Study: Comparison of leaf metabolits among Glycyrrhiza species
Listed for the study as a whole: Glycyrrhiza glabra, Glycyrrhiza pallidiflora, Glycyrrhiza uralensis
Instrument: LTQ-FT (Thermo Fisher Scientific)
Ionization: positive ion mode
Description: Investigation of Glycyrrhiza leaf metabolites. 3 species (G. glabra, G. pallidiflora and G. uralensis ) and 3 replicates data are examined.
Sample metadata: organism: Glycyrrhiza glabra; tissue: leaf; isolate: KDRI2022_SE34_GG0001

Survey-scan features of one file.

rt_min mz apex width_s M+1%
24.96 579.150 3.7e4 21 -
24.96 630.205 3.5e4 16 33
25.00 578.227 6.4e4 16 28
25.03 581.150 5.0e4 8 -
25.03 567.171 4.6e4 17 28
25.03 412.165 3.4e4 7 -
25.06 235.181 9.6e4 7 -
25.06 809.212 5.7e4 10 49
25.09 787.189 8.6e4 10 32
25.09 787.216 5.2e4 9 -
25.12 408.153 3.4e4 7 77
25.12 717.236 3.4e4 14 40
25.12 717.214 3.2e4 14 43
25.12 227.124 3.1e4 7 -
25.15 411.158 9.2e4 14 -
25.15 406.213 6.6e4 14 -
25.15 561.197 3.7e4 8 44
25.15 205.578 3.5e4 8 -
25.15 695.266 2.9e4 16 -
25.15 203.100 2.7e4 8 -
25.15 733.214 2.5e4 17 -
25.17 794.367 8.7e4 10 43
25.17 596.158 6.9e4 9 -
25.17 309.998 4.7e4 68 -
25.17 997.456 3.7e4 10 76
25.17 205.577 3.5e4 6 -
25.17 298.078 2.8e4 6 -
25.17 203.101 2.6e4 6 -
25.19 420.180 1.2e5 26 13
25.19 777.355 1.1e5 12 49
25.19 799.295 1.0e5 10 33
25.19 794.340 9.3e4 10 49
25.19 799.322 9.0e4 10 28
25.19 389.181 8.7e4 14 25
25.19 815.302 8.0e4 12 46
25.19 380.032 5.9e4 44 -
25.19 408.154 4.8e4 8 55
25.19 602.241 4.7e4 10 79
25.19 759.345 3.9e4 9 61
25.19 227.125 3.6e4 12 -
25.19 808.354 3.4e4 12 -
25.22 297.583 8.8e4 11 53
25.22 205.579 3.5e4 11 -
25.22 297.574 3.4e4 13 -
25.22 346.150 2.9e4 7 -
25.22 739.279 2.8e4 8 -
25.24 1189.325 1.3e5 8 53
25.24 596.160 1.0e5 8 -
25.24 297.577 8.8e4 7 57
25.24 227.128 8.2e4 7 22
25.24 577.155 5.6e4 10 -
25.24 297.586 4.3e4 11 -
25.24 297.581 3.7e4 11 -
25.24 617.123 2.6e4 14 -
25.26 1211.307 8.4e4 11 65
25.26 923.234 5.8e4 14 45
25.26 783.233 2.6e4 11 -
25.26 614.140 2.5e4 10 92
25.29 298.087 3.1e4 14 -
25.33 706.304 8.2e4 7 28
25.33 346.150 7.1e4 10 -
25.33 788.392 6.0e4 10 54
25.33 999.333 5.3e4 10 45
25.33 793.348 5.1e4 10 53
25.33 351.105 3.7e4 11 -
25.33 329.075 3.5e4 7 -
25.36 782.403 1.4e5 7 36
25.36 711.259 5.3e4 9 -
25.36 733.290 4.2e4 9 27
25.36 383.193 3.2e4 4 -
25.38 787.358 1.2e5 7 35
25.38 400.207 6.2e4 10 18
25.38 405.162 4.9e4 9 -
25.38 400.214 4.4e4 9 -
25.38 405.170 4.4e4 14 -
25.38 765.376 4.2e4 7 -
25.38 787.316 2.9e4 6 26
25.38 782.362 2.8e4 6 -
25.41 383.191 5.4e4 12 -
25.41 307.093 4.3e4 7 -
25.43 577.190 4.3e4 10 31
25.43 572.234 3.9e4 10 -
25.48 883.210 2.9e4 17 41
25.50 290.569 4.2e4 6 -
25.53 377.042 3.6e4 42 -
25.55 271.188 2.6e4 58 -
25.58 290.569 4.7e4 15 -
25.60 1161.294 4.3e4 9 58
25.60 603.108 3.6e4 13 24
25.60 850.299 3.1e4 12 41
25.60 1183.276 2.8e4 12 63
25.63 290.575 6.0e4 15 -
25.63 451.124 3.8e4 14 24
25.63 411.197 3.4e4 13 -
25.63 290.578 2.8e4 15 25
25.70 406.244 1.1e5 10 18
25.70 411.199 9.8e4 11 20
25.70 235.181 7.7e4 9 -
25.70 579.156 4.7e4 12 25
25.73 859.215 7.3e4 12 40
25.73 404.155 3.1e4 18 -
25.77 379.100 4.6e4 7 15
25.83 577.190 1.4e5 11 25
25.83 555.207 5.1e4 11 19
25.83 572.212 3.5e4 11 30
25.83 683.183 2.8e4 13 27
25.86 377.146 4.0e4 7 -
25.86 439.196 2.8e4 9 -
25.88 493.246 2.9e4 7 -
25.88 498.201 2.7e4 9 -
25.92 380.032 4.9e4 24 -
25.92 308.002 4.6e4 11 -
25.92 705.237 3.2e4 10 -
25.95 409.183 4.9e4 6 24
25.98 413.179 1.0e5 10 22
25.98 408.223 1.0e5 11 21
25.98 439.197 8.9e4 11 19
25.98 497.183 6.3e4 13 19
25.98 492.228 6.1e4 12 28
25.98 387.202 5.9e4 10 27
25.98 497.193 4.2e4 15 -
25.98 413.215 3.4e4 8 -
25.98 492.252 2.9e4 10 22
25.98 887.390 2.9e4 10 -
25.98 966.456 2.9e4 10 32
25.98 971.412 2.7e4 10 33
26.02 741.225 1.1e5 8 34
26.02 1123.679 7.8e4 113 -
26.02 391.197 6.2e4 10 14
26.02 625.177 4.3e4 10 -
26.02 882.435 3.8e4 10 50
26.02 763.207 2.9e4 9 -
26.02 379.039 2.7e4 23 16
26.08 565.156 1.2e5 15 29
26.08 370.171 6.0e4 7 21
26.08 380.032 5.4e4 39 21
26.08 353.144 4.9e4 11 -
26.08 377.042 3.9e4 15 -
26.11 375.126 6.4e4 13 22
26.11 352.160 5.8e4 13 16
26.14 451.124 1.1e5 9 25
26.14 357.116 3.9e4 11 -
26.17 235.181 8.6e4 8 -
26.17 468.150 4.4e4 8 -
26.21 473.106 1.3e5 12 18
26.21 697.162 9.3e4 12 36
26.21 411.199 3.0e4 8 -
26.24 802.329 6.5e4 14 30
26.24 705.165 3.8e4 14 -
26.24 683.183 2.8e4 17 47
26.27 437.202 4.2e4 14 24
26.27 459.184 3.6e4 12 -
26.39 330.174 4.1e4 6 -
26.42 1215.338 1.2e5 8 52
26.42 619.138 1.1e5 12 27
26.42 579.171 1.0e5 10 24
26.42 619.154 9.5e4 16 26
26.42 1210.383 9.2e4 8 58
26.42 616.155 7.8e4 10 69
26.42 235.177 6.2e4 46 -
26.42 598.176 5.3e4 12 -
26.42 359.095 5.2e4 12 36
26.42 298.585 4.3e4 10 45
26.42 971.302 3.7e4 12 63
26.42 1175.346 3.4e4 8 54
26.42 309.582 3.4e4 14 -
26.42 614.208 2.7e4 14 -
26.42 1205.455 2.7e4 14 66
26.42 966.347 2.6e4 8 -
26.42 309.575 2.6e4 10 -
26.50 607.176 2.7e4 13 -
26.53 607.200 1.2e5 11 37
26.53 585.218 6.1e4 11 21
26.53 388.196 3.4e4 9 -
26.53 602.221 3.4e4 11 40
26.57 393.152 7.4e4 12 17
26.60 802.314 4.1e4 15 36
26.63 308.001 5.5e4 21 12
26.63 802.286 4.3e4 13 35
26.63 487.193 3.5e4 11 -
26.63 406.207 2.7e4 13 -
26.66 587.138 8.4e4 11 22
26.68 565.134 8.6e4 11 22
26.68 734.288 2.5e4 11 -
26.71 565.166 2.6e4 13 -
26.75 763.207 1.3e5 10 41
26.75 235.181 1.2e5 111 -
26.75 741.188 8.0e4 10 41
26.75 741.211 6.2e4 10 51
26.75 309.998 4.2e4 74 12
26.75 559.273 3.0e4 10 22
26.78 843.221 7.7e4 14 33
26.78 559.106 3.9e4 12 19
26.85 376.040 1.4e5 7 -
26.85 773.214 4.5e4 11 46
26.85 579.150 2.7e4 17 31
26.88 867.215 6.7e4 22 51
26.88 473.106 3.5e4 11 -
26.88 413.215 2.6e4 8 -
26.88 451.124 2.6e4 11 -
26.91 380.032 5.3e4 38 -
26.91 640.181 2.8e4 12 43
26.91 595.166 2.6e4 18 34
26.96 340.160 4.9e4 10 -
26.96 309.998 4.5e4 87 -
26.99 345.116 6.2e4 15 -
26.99 847.252 4.3e4 8 30
26.99 415.124 3.9e4 12 24
26.99 734.288 3.6e4 10 31
26.99 497.163 3.5e4 16 -
27.02 437.106 4.6e4 12 17
27.05 432.150 4.0e4 13 25
27.05 492.208 3.6e4 16 -
27.12 235.181 1.0e5 6 -
27.12 757.220 3.8e4 8 -
27.15 282.571 8.3e4 15 -
27.15 439.158 4.0e4 7 -
27.17 434.202 6.4e4 8 19
27.17 343.081 3.2e4 10 55
27.17 293.569 3.2e4 10 -
27.17 1173.430 2.5e4 21 81
27.19 584.129 1.3e5 15 69
27.19 587.114 8.3e4 17 20
27.19 866.204 7.2e4 14 -
27.22 235.177 6.6e4 56 -
27.22 1148.276 4.2e4 11 116
27.22 587.150 3.1e4 21 35
27.24 587.129 8.6e4 18 -
27.26 547.145 8.3e4 12 31
27.26 1129.220 7.0e4 11 45
27.26 866.706 6.3e4 14 60
27.26 529.134 4.1e4 15 -
27.26 283.077 3.5e4 12 -
27.28 1129.273 6.5e4 11 45
27.28 423.165 3.5e4 5 -
27.33 588.141 1.1e5 13 -
27.33 282.568 5.1e4 14 35
27.35 1149.367 1.2e5 10 59
27.35 235.181 1.0e5 9 -
27.35 282.582 8.5e4 14 -
27.35 876.236 4.0e4 7 109
27.35 843.220 3.4e4 11 40
27.35 301.123 2.9e4 9 -
27.38 1171.350 8.1e4 10 59
27.38 594.161 7.1e4 10 40
27.38 261.112 4.7e4 9 -
27.38 331.102 3.3e4 7 -
27.40 1186.458 4.1e4 9 61
27.40 1191.412 3.9e4 9 90
27.40 301.124 2.7e4 9 46
27.42 423.165 1.4e5 9 16
27.42 607.176 1.1e5 10 28
27.42 602.236 1.1e5 13 -
27.42 607.191 7.9e4 10 24
27.42 915.315 4.6e4 6 42
27.42 604.192 3.3e4 9 69
27.42 332.599 3.1e4 8 -
27.45 380.032 5.5e4 14 -
27.45 377.042 3.6e4 12 -
27.48 615.193 6.4e4 11 34
27.50 271.188 2.5e4 21 -
27.56 417.173 2.9e4 4 -
27.58 749.191 2.9e4 15 38
27.61 681.167 5.5e4 29 27
27.61 709.198 3.2e4 18 30
27.63 412.218 5.7e4 9 19
27.66 235.181 9.7e4 6 -
27.66 308.001 5.6e4 25 -
27.66 627.156 3.3e4 10 -
27.66 355.102 2.9e4 7 -
27.66 873.231 2.8e4 10 35
27.70 337.090 1.3e5 12 20
27.70 332.134 2.8e4 10 -
27.73 595.166 3.4e4 12 42
27.78 731.240 8.6e4 9 29
27.78 753.223 4.2e4 9 42
27.81 379.039 2.7e4 45 19
27.83 380.032 5.3e4 22 -
27.89 252.087 6.2e4 14 -
27.89 390.116 3.3e4 15 -
27.92 550.243 6.7e4 10 27
27.92 385.161 5.5e4 11 16
27.96 869.234 1.4e5 10 34
27.96 847.234 1.3e5 10 45
27.96 847.204 1.1e5 12 45
27.96 479.155 9.1e4 16 25
27.96 658.206 5.4e4 16 34
27.96 864.278 4.6e4 10 -
27.96 869.184 4.2e4 10 40
27.96 869.216 3.7e4 10 20
27.96 423.626 3.0e4 10 38
27.96 423.613 3.0e4 10 48
27.96 885.199 2.9e4 10 -
27.96 663.160 2.6e4 16 27
27.99 579.150 9.9e4 18 34
27.99 313.570 5.9e4 9 30
28.03 235.181 1.3e5 52 -
28.03 1253.305 5.5e4 9 57
28.03 353.568 4.4e4 8 -
28.03 313.582 4.4e4 11 20
28.03 658.224 4.4e4 18 51
28.03 646.130 3.9e4 11 102
28.03 649.127 3.8e4 11 -
28.03 271.188 2.9e4 19 -
28.05 602.245 1.4e5 11 32
28.05 607.200 1.2e5 11 33
28.05 313.578 8.5e4 13 -
28.05 565.134 8.2e4 12 19
28.05 649.110 5.3e4 13 33
28.05 1275.287 5.0e4 11 65
28.05 423.165 3.9e4 9 -
28.05 602.221 2.7e4 11 -
28.08 308.001 5.5e4 13 -
28.08 585.218 3.4e4 12 -
28.08 627.111 3.3e4 8 -
28.10 467.116 9.6e4 11 19
28.10 462.161 8.0e4 11 21
28.10 380.032 5.4e4 18 22
28.10 1215.302 2.9e4 12 60
28.13 445.134 1.1e5 11 23
28.13 649.269 7.4e4 10 34
28.13 644.313 6.2e4 10 23
28.13 1033.281 3.9e4 9 -
28.13 1193.321 3.5e4 8 -
28.16 1028.326 2.9e4 9 57
28.16 431.128 2.6e4 17 -
28.19 1155.318 7.3e4 12 57
28.19 589.145 5.6e4 12 -
28.19 589.130 5.2e4 13 22
28.19 1150.362 3.6e4 10 59
28.19 283.580 3.6e4 10 -
28.19 283.586 2.6e4 15 -
28.22 698.194 1.1e5 12 33
28.22 567.182 7.4e4 13 17
28.22 549.160 5.9e4 13 35
28.22 449.108 5.9e4 8 22
28.22 681.136 4.0e4 12 30
28.22 703.149 3.6e4 12 33
28.22 595.166 3.3e4 12 46
28.22 681.155 3.2e4 10 27
28.25 997.297 9.1e4 10 42
28.25 992.341 7.0e4 10 57
28.25 507.134 3.6e4 10 57
28.25 265.078 2.8e4 10 -
28.27 431.132 1.3e5 12 25
28.27 409.150 1.1e5 10 19
28.27 621.182 8.8e4 10 28
28.27 834.319 5.9e4 10 37
28.27 839.275 4.8e4 10 68
28.27 426.164 4.8e4 12 25
28.27 426.172 3.8e4 13 21
28.27 428.123 3.0e4 8 37
28.27 247.097 2.7e4 7 -
28.30 308.001 3.9e4 10 -
28.33 1009.296 3.5e4 7 47
28.35 601.153 1.2e5 11 29
28.35 579.149 1.2e5 10 23
28.35 601.129 2.7e4 10 -
28.35 289.586 2.6e4 10 -
28.44 550.243 1.1e5 15 23
28.46 700.209 1.4e5 10 43
28.46 235.181 1.1e5 16 -
28.46 683.183 8.7e4 10 36
28.46 521.129 4.1e4 14 -
28.46 308.001 4.0e4 9 -
28.46 705.131 2.6e4 10 33
28.48 624.287 5.2e4 11 41
28.52 629.242 3.4e4 12 35
28.52 688.233 2.8e4 15 24
28.56 693.201 1.1e5 12 34
28.56 688.214 3.4e4 14 26
28.56 591.206 3.0e4 9 -
28.56 295.093 2.6e4 20 -
28.59 509.166 9.2e4 12 20
28.59 380.032 6.1e4 29 -
28.59 786.283 5.5e4 11 23
28.59 820.289 5.5e4 13 28
28.59 658.235 4.4e4 14 -
28.59 791.239 3.4e4 9 -
28.59 623.198 3.0e4 9 -
28.59 663.190 2.5e4 17 39
28.61 380.116 5.0e4 10 -
28.61 589.192 4.6e4 10 18
28.61 825.244 3.0e4 13 24
28.64 235.181 9.7e4 6 -
28.64 854.328 5.7e4 10 47
28.64 449.108 2.8e4 8 -
28.64 457.207 2.7e4 10 -
28.67 475.218 1.4e5 13 24
28.67 465.103 1.1e5 8 31
28.67 494.191 5.6e4 11 47
28.67 966.432 5.2e4 10 42
28.67 966.394 4.9e4 10 48
28.67 971.349 4.9e4 10 48
28.67 248.600 4.8e4 13 21
28.67 246.118 4.5e4 10 19
28.67 248.595 4.4e4 11 16
28.67 971.388 3.3e4 11 56
28.67 939.314 2.7e4 10 -
28.67 475.202 2.5e4 13 21
